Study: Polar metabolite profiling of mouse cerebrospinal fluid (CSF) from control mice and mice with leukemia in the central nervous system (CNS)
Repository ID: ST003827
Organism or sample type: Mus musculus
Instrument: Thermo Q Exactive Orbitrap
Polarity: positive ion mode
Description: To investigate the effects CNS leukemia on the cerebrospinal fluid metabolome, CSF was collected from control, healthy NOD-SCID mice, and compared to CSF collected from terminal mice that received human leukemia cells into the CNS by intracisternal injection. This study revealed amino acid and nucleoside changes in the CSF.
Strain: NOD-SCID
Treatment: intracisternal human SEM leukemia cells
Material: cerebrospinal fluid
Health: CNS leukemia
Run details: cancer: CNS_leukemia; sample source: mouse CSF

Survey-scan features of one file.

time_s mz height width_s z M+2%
109 352.159 5.3e6 13 1 -
109 502.039 5.1e6 16 1 12
109 416.227 4.5e6 14 1 -
109 486.264 4.2e6 13 1 -
109 470.067 4.0e6 14 1 7
109 478.963 3.5e6 13 1 -
113 149.059 8.1e7 13 1 -
113 360.179 4.9e7 13 1 3
113 315.122 3.3e7 11 1 2
113 332.148 2.6e7 11 1 2
113 243.182 2.4e7 14 2 -
113 163.075 1.4e7 16 - -
113 311.184 7.7e6 9 1 -
113 485.357 6.8e6 13 1 5
113 118.065 4.9e6 14 1 27
113 356.242 4.4e6 9 - -
113 288.252 3.8e6 11 1 -
113 119.085 2.7e6 14 1 -
114 316.211 6.5e6 14 1 -
116 398.099 4.4e6 8 - -
117 613.349 3.7e7 13 1 31
117 652.302 1.9e7 9 1 31
117 361.094 4.2e6 9 - -
119 127.012 2.1e7 6 - -
119 558.267 4.0e6 9 - -
119 251.185 3.5e6 9 - -
119 546.268 3.4e6 11 - -
119 217.106 3.2e6 9 - -
120 222.085 7.7e6 17 1 -
120 296.104 4.7e6 11 - -
120 544.252 3.4e6 8 - -
122 238.111 2.9e7 17 1 19
122 238.115 1.4e7 16 - -
122 238.001 7.8e6 8 1 29
122 83.060 6.7e6 41 - -
122 241.093 5.3e6 19 - -
122 238.118 5.0e6 21 - -
122 238.125 3.8e6 16 - -
124 238.099 4.3e9 19 1 32
124 220.088 2.5e7 19 - -
